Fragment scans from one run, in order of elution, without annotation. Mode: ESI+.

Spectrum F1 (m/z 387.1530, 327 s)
109.063  20
125.097  21
133.106  25
190.950  16
226.215  19
305.109  25
323.118  58
341.127  100
343.121  17
357.281  18
359.143  35
360.149  23
364.144  18
369.216  26

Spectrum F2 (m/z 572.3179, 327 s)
89.057  14
105.046  6
120.953  13
187.111  7
199.126  8
237.084  7
267.170  11
289.142  100
291.141  7
319.220  12
330.172  12
332.191  6
427.756  7
552.411  7

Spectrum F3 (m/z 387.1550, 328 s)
88.079  46
89.056  21
136.924  32
172.937  23
212.184  23
265.209  21
305.105  87
311.123  22
323.113  52
341.125  100
341.159  25
359.137  23
364.141  87
383.163  40

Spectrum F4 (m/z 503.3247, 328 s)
163.143  9
187.148  17
189.160  14
201.161  10
221.149  6
393.309  16
394.313  5
411.324  27
412.327  16
439.318  14
440.317  6
457.331  100
458.333  29
459.330  8

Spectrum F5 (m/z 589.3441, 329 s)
120.955  30
124.081  15
149.024  15
151.091  15
189.148  16
209.074  21
267.186  21
289.142  100
290.144  12
293.166  14
330.168  39
423.264  12
458.259  13
587.326  13

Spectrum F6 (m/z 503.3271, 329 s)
187.145  17
189.164  16
315.231  6
375.299  9
393.314  20
394.315  7
411.323  40
412.329  10
439.315  22
440.325  9
457.329  100
458.333  28
459.337  10
486.338  7

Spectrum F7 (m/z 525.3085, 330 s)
101.068  62
109.096  60
131.069  65
133.078  63
147.100  64
163.074  58
209.151  59
226.214  57
227.185  65
254.245  62
353.218  77
440.332  58
457.328  100
523.793  72

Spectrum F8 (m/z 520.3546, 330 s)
89.058  23
103.041  28
188.152  27
203.177  25
210.223  27
247.166  20
259.180  23
375.725  26
393.303  23
411.326  67
439.313  43
457.335  100
458.327  34
485.326  48

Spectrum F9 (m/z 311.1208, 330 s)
99.115  18
124.956  10
128.149  10
136.119  18
142.933  15
173.057  14
197.053  10
197.116  16
221.047  10
227.070  20
275.201  11
293.204  35
294.195  11
311.125  100

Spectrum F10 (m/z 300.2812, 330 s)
104.072  73
133.098  18
150.135  26
186.127  22
197.129  25
199.148  38
205.121  23
217.118  29
245.147  26
255.178  40
255.214  19
282.277  100
283.169  34
283.282  25

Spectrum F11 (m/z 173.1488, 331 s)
83.047  5
89.057  9
95.084  10
97.066  5
101.017  2
103.073  6
112.076  7
135.126  6
136.110  6
153.127  5
156.093  8
173.152  100

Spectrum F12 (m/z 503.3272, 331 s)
147.111  14
187.134  18
189.156  20
191.125  15
215.178  14
219.176  14
247.168  16
291.210  15
393.215  30
393.317  30
411.323  45
412.334  20
457.329  100
458.338  40

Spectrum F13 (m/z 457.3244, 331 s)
107.085  14
109.103  14
187.145  45
189.160  16
205.125  13
247.169  13
271.172  13
377.284  19
393.275  30
395.306  23
397.269  20
437.271  12
441.298  100
457.323  12

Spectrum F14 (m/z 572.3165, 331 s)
120.954  24
148.105  15
150.024  17
192.921  16
201.115  17
240.100  15
254.246  41
269.237  14
289.143  100
330.165  19
337.721  16
533.291  17
545.234  14
570.407  15

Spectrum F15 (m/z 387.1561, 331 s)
97.062  21
101.069  26
179.981  23
305.108  26
321.661  25
323.114  31
324.290  19
341.131  100
346.152  19
350.186  20
364.143  26
368.239  21
385.237  24
387.159  31

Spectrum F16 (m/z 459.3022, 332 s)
187.147  26
201.162  7
213.164  5
227.178  4
353.288  5
377.277  4
395.293  37
396.297  15
397.276  8
397.305  7
423.290  6
441.298  100
442.302  29
459.308  15

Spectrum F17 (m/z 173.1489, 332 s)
79.051  8
83.048  8
85.064  5
85.098  9
89.058  19
103.071  14
131.998  6
133.013  2
133.075  4
156.107  5
173.152  100

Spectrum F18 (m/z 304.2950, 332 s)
91.052  4
107.078  3
123.114  6
135.112  3
136.109  3
147.114  4
149.126  4
177.132  5
189.167  4
212.227  4
255.166  4
259.245  7
285.229  4
304.299  100

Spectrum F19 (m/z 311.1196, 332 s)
98.984  61
170.985  31
180.053  34
220.905  32
227.071  43
251.100  38
258.056  35
267.146  49
287.116  33
293.203  100
294.213  42
295.226  44
309.114  38
309.203  59

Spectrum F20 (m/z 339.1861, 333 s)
91.055  6
98.980  4
163.106  5
195.122  5
209.189  4
257.238  4
299.162  5
299.201  7
319.190  5
321.181  100
321.257  10
322.195  9
337.223  9
339.190  84

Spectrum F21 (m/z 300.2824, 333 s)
133.099  7
155.080  11
159.111  11
169.100  15
173.131  19
182.107  10
197.128  11
211.147  37
213.160  9
225.163  8
253.192  100
254.196  29
281.186  8
300.285  24

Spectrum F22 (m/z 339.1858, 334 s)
133.080  5
163.092  5
177.110  5
195.076  6
195.119  6
216.929  8
299.156  6
303.231  9
304.197  12
317.182  11
321.182  100
321.249  9
337.179  6
337.234  12

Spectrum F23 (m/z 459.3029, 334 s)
163.151  22
179.135  25
187.144  30
188.153  28
247.167  22
253.190  28
281.136  22
325.214  46
395.291  31
434.197  23
441.297  100
443.302  34
449.922  24
457.322  34

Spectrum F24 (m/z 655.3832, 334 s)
87.046  4
103.077  3
321.179  45
321.222  4
322.183  8
335.219  13
336.222  13
337.232  5
339.191  100
339.280  3
340.196  17
341.166  3
341.203  4
380.217  6

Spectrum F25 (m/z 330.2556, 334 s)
95.082  42
109.101  35
113.096  56
121.100  100
135.076  36
139.112  40
149.059  41
161.138  35
231.234  36
277.219  89
278.210  38
295.225  75
328.210  35
330.257  35

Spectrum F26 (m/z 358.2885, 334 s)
115.035  51
148.122  52
209.183  100
225.136  40
243.125  47
263.145  37
279.094  37
279.245  34
290.027  46
291.065  65
331.982  48
342.225  50
356.151  50
356.321  46

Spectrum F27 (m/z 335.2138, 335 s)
201.167  7
213.164  11
231.135  5
247.172  5
249.150  7
253.196  7
259.168  13
260.172  4
271.203  11
272.217  4
289.216  8
301.210  4
317.210  14
335.219  100

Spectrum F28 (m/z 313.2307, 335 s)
133.930  55
135.117  37
139.069  43
139.114  39
151.112  34
165.127  89
185.115  50
259.101  38
266.999  48
277.214  59
295.226  93
296.231  44
309.901  39
311.134  100

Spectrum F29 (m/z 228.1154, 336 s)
109.101  16
111.110  13
135.116  13
142.128  4
168.108  15
211.105  15
228.118  100

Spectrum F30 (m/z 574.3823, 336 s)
89.056  100
121.064  43
205.136  46
289.148  40
345.153  35
349.161  35
389.773  38
476.794  38
487.844  47
503.505  48
534.811  76
550.325  42
564.832  55
572.435  50

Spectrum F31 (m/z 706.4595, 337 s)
177.129  1
178.117  1
194.057  1
198.086  1
215.203  1
294.700  1
362.224  1
385.234  1
448.344  1
539.476  1
685.493  1
686.480  1
704.521  2
706.469  100

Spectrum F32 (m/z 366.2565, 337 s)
108.077  47
126.084  53
158.079  100
186.159  53
257.186  63
267.224  58
267.703  58
296.946  56
304.220  49
323.165  88
333.093  52
348.250  92
349.208  64
364.282  57

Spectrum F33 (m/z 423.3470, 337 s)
320.293  100
321.298  26
322.305  4

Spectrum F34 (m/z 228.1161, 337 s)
147.115  26
154.020  19
195.133  27
204.967  18
211.167  12
228.118  100

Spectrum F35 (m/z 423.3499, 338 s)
161.118  2
227.274  2
228.123  2
277.203  3
301.104  2
307.173  2
317.166  2
320.293  100
321.294  29
322.295  2
339.250  2
421.226  3
423.354  31

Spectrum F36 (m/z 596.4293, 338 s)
87.076  27
134.089  25
155.092  25
207.040  23
234.124  22
255.170  29
279.071  27
279.185  23
328.208  31
358.286  33
402.317  100
420.138  27
581.433  23
582.807  29

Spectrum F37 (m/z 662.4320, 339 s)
117.090  56
162.125  75
228.112  62
252.061  63
281.113  58
299.179  69
330.149  57
344.191  56
398.190  65
429.135  75
585.041  100
643.469  66
645.379  71
660.514  96

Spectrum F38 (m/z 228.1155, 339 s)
93.070  88
95.082  100
188.152  61
188.952  81

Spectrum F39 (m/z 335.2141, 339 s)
89.057  40
175.153  30
199.149  43
212.143  33
255.202  34
271.207  54
277.036  43
282.061  30
287.200  36
301.216  30
319.216  36
333.200  78
333.244  32
335.214  100

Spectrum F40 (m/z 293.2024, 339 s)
109.099  58
127.081  65
151.111  81
163.108  44
193.084  59
211.178  57
223.838  14
235.090  46
250.973  100
274.167  47
275.261  32
277.176  44
277.202  33

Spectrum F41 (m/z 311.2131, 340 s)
159.117  20
169.121  8
229.854  7
235.229  15
249.087  13
256.066  17
257.205  12
272.216  12
277.221  18
283.167  13
293.209  100
293.263  10
294.243  10
295.223  8

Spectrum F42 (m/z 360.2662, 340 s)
105.067  10
188.126  100
191.145  9
201.106  9
206.130  8
213.186  14
229.010  10
255.248  10
283.108  10
315.211  8
340.154  8
341.322  10
358.270  12
360.266  67

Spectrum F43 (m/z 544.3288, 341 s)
104.106  9
113.097  6
184.070  49
185.073  9
202.126  5
228.073  7
228.118  100
229.120  8
316.198  6
325.117  6
413.279  6
500.341  8
526.315  6
544.333  86

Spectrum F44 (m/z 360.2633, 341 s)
172.081  53
188.126  63
206.145  35
212.236  58
230.199  35
231.166  48
255.238  100
256.220  59
271.206  68
318.293  41
319.224  43
327.252  66
344.275  50
358.217  35

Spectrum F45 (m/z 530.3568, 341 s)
177.105  19
217.148  16
227.204  16
228.119  21
237.072  21
258.139  17
319.219  15
417.234  17
453.212  15
471.151  18
482.326  23
510.736  21
515.335  16
530.364  100

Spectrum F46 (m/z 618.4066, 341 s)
161.123  46
181.123  38
295.230  47
303.194  46
303.223  74
315.191  53
318.207  44
337.177  100
352.941  35
413.967  33
461.266  46
465.192  42
506.251  35
616.169  47

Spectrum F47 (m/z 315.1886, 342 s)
131.081  2
145.062  2
147.080  2
171.078  9
173.093  2
187.110  100
188.113  16
199.110  13
209.134  5
213.126  11
227.140  10
251.180  2
269.187  8
281.245  4

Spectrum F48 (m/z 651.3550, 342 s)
89.057  4
147.107  4
158.073  3
177.106  6
203.163  3
315.203  8
333.202  9
335.219  4
337.176  100
337.231  7
338.178  15
339.193  15
378.212  4
547.004  5

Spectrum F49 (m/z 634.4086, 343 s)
133.077  14
304.231  16
313.190  16
315.190  36
317.207  38
318.206  38
319.226  100
320.228  18
321.246  41
327.187  20
451.232  17
583.717  16
631.341  27
632.353  29

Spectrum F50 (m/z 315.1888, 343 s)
137.130  11
147.079  21
171.084  19
187.109  100
188.112  31
198.101  12
199.113  33
213.129  23
215.124  11
225.225  11
227.140  19
269.189  20
285.173  12
313.240  13

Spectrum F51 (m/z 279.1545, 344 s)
133.062  10
149.022  100
149.116  19
150.023  22
167.010  7
171.112  14
190.049  5
217.087  4
222.119  11
231.175  11
261.175  12
277.175  7
277.265  9

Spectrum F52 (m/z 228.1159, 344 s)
97.967  14
117.073  8
174.988  6
186.951  18
193.992  13
210.117  14
228.119  100

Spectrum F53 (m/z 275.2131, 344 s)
95.082  12
96.087  7
97.100  16
123.113  3
165.159  14
183.173  32
184.177  5
231.104  8
255.117  10
257.210  100
258.211  21
259.217  7
273.051  7
273.225  6

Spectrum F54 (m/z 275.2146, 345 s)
95.080  15
97.100  16
164.152  16
171.112  18
184.174  37
187.147  16
189.164  18
194.842  13
221.115  23
221.186  14
234.997  15
255.192  28
257.211  100
273.203  15

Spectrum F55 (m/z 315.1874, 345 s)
123.076  19
131.084  20
187.111  62
188.111  24
213.127  25
216.115  19
243.206  21
253.201  48
271.204  48
281.181  20
297.187  27
313.205  20
313.234  36
315.191  100

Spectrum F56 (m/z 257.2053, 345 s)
81.084  81
153.053  86
161.132  60
183.173  43
219.030  84
221.152  63
237.222  54
240.262  100

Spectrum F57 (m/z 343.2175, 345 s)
127.111  18
135.154  17
161.025  14
200.152  16
223.169  14
240.234  18
253.202  12
281.197  15
299.205  11
303.217  21
325.206  12
325.236  16
341.118  16
341.208  100

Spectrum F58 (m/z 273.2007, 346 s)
90.052  9
97.063  3
97.100  4
163.146  11
164.152  5
173.129  11
181.158  4
191.146  4
209.153  5
227.161  6
227.201  3
245.174  14
255.194  34
273.205  100

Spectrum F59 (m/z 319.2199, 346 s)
107.084  11
149.095  13
189.127  12
253.201  10
254.196  22
255.209  25
271.205  40
272.206  12
273.219  67
299.199  41
300.201  10
301.214  16
317.211  100
319.224  100

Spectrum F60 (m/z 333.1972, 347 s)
107.086  6
181.156  9
247.127  6
253.210  100
254.216  9
254.263  6
255.172  5
255.202  12
273.202  41
273.230  9
274.211  10
294.229  8
299.247  7
317.205  9

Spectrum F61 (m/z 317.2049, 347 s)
95.085  14
109.098  13
145.099  9
149.092  11
253.195  57
255.197  14
255.212  14
271.197  100
272.199  25
273.212  62
299.218  95
300.213  22
301.217  17
315.198  9

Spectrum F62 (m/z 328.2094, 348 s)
110.100  9
169.195  26
185.090  10
224.209  9
231.129  12
231.226  70
232.231  19
248.257  100
249.256  12
263.082  11
285.125  12
307.212  23
311.199  11
328.211  9

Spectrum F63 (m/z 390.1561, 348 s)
113.132  21
225.150  23
226.156  36
243.162  45
243.212  30
253.208  25
265.967  18
269.179  41
270.237  20
278.167  18
287.174  37
360.263  18
367.143  100
368.160  27

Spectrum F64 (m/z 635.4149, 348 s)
133.087  6
147.098  4
197.144  3
248.255  4
271.199  4
273.222  7
301.212  4
317.207  16
318.212  3
319.225  100
320.228  18
321.231  6
325.220  4
416.267  3

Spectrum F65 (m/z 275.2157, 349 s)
75.044  3
95.082  11
109.099  9
123.116  2
165.160  7
173.126  4
183.173  81
184.171  3
185.182  3
201.188  8
257.209  100
258.210  3
259.232  3
275.218  5

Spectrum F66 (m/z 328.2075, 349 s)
99.113  16
169.199  18
187.145  20
197.055  12
201.171  14
226.214  11
231.230  100
232.232  16
246.196  18
248.255  39
265.193  12
269.213  23
295.235  18
309.237  11

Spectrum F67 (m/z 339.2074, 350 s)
98.980  93
105.081  35
123.116  55
123.136  15
151.144  65
183.171  38
202.103  27
273.218  100
289.220  38
294.214  36
320.344  17
323.187  55
337.232  84

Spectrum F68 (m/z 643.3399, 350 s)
101.056  13
133.082  7
253.210  100
254.212  6
270.244  4
294.239  10
319.228  17
320.227  10
321.230  11
322.236  5
333.168  16
343.192  4
482.291  4
534.957  4

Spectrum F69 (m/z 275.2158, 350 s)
97.099  6
109.104  17
123.106  3
165.162  5
183.172  96
184.174  19
201.185  6
217.218  7
235.187  7
257.208  100
257.244  8
258.210  18

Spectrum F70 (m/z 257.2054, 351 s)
95.085  100
141.093  60
143.105  99
211.120  74
215.201  25
227.046  73
239.956  39

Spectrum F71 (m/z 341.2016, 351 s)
91.035  42
109.107  34
119.082  50
143.008  100
143.081  52
163.079  42
171.073  31
203.142  31
216.136  36
223.163  41
265.155  41
265.287  32
321.240  34
339.215  74

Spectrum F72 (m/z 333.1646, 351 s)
125.016  6
226.132  8
229.119  7
253.212  100
254.210  25
255.224  8
270.238  6
285.188  6
293.214  6
294.237  9
295.303  6
299.222  7
304.149  7
331.194  10

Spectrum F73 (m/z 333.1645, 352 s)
187.151  7
190.169  7
243.133  6
243.204  6
253.211  100
254.215  12
270.245  12
271.199  8
271.246  9
284.286  5
293.214  5
294.233  6
320.186  11
331.259  7

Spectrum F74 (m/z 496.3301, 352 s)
89.057  14
103.072  10
104.109  36
105.110  12
171.102  10
183.094  11
184.072  65
238.222  10
293.192  11
345.179  9
355.186  10
435.291  10
481.367  19
496.337  100

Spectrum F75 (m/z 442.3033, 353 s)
131.067  47
133.083  51
153.054  44
207.171  100
223.152  45
297.136  40
349.141  43
355.155  79
360.696  57
367.169  44
372.183  45
421.307  40
425.338  69
439.223  42

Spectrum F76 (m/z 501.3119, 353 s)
118.084  14
121.102  14
135.113  15
187.147  33
201.165  17
213.160  16
395.284  17
409.303  24
413.299  14
420.300  13
437.315  18
498.398  27
499.409  30
501.317  100

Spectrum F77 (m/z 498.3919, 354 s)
85.101  44
131.072  54
201.174  49
205.146  59
218.157  41
219.122  52
228.115  76
259.159  47
349.185  69
393.215  46
409.313  68
439.309  44
481.256  41
496.343  100

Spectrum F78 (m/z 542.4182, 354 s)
133.084  74
169.190  48
191.127  50
215.145  44
231.229  48
283.181  68
289.219  45
327.183  48
349.177  46
390.268  44
424.484  55
481.268  51
501.321  100
509.320  52

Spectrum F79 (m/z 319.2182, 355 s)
110.103  17
165.126  29
171.114  17
193.121  18
203.147  16
255.209  95
256.217  18
271.208  22
273.219  100
274.225  17
275.232  16
301.212  72
302.216  17
317.212  41

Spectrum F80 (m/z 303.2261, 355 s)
91.052  45
109.099  43
123.112  73
135.116  52
147.116  47
149.129  40
173.130  41
179.103  59
193.119  47
199.142  34
255.218  47
257.228  100
258.234  25
301.218  92

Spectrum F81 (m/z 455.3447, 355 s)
163.150  26
177.131  27
201.160  30
219.159  33
229.219  27
261.185  33
377.270  26
391.333  36
409.343  28
412.308  27
437.344  100
438.342  41
453.135  27
455.346  68

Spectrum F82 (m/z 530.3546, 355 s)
103.069  48
117.086  46
129.087  39
130.087  63
133.086  54
177.109  100
189.162  51
209.120  44
258.245  41
259.154  63
303.199  39
331.175  41
427.285  52
528.409  47

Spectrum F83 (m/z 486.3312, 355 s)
89.059  35
90.061  17
133.087  34
136.079  17
156.092  25
167.128  17
173.077  18
187.108  19
195.121  18
399.257  17
428.330  24
467.349  24
484.387  24
486.336  100

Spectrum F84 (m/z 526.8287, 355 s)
89.059  19
133.087  29
166.087  15
177.116  15
191.104  14
210.109  19
228.122  100
235.149  15
320.182  16
360.218  18
371.215  17
481.248  16
489.375  14
507.833  18

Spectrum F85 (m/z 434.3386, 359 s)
212.236  5
240.230  100
241.231  14
390.321  4
406.350  4

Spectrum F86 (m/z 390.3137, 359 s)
212.234  10
240.230  100
241.233  15
346.292  3
362.326  7
363.325  3

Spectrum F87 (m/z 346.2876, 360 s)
212.233  4
240.230  100
241.233  19
318.296  8

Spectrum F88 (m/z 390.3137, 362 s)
212.233  3
240.230  100
241.234  17
254.244  2
284.267  2
362.323  7

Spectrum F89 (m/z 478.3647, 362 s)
212.235  7
240.231  100
241.232  16
242.237  2
343.187  2
393.166  3
394.162  5
411.172  3
413.163  3
434.345  14
435.351  4
450.375  6
451.392  2
478.372  75

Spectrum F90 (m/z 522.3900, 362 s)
133.108  8
136.068  8
212.232  8
228.181  8
240.231  100
241.230  13
252.145  9
254.248  8
261.148  8
314.271  8
353.203  8
450.367  9
478.374  45
479.370  19

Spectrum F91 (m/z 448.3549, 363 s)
254.246  100
255.250  16
404.337  2
448.362  23

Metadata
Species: Homo sapiens
Instrument: maXis
Preparation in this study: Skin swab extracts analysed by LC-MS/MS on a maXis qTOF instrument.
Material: skin swab extract
Title: skin swabs
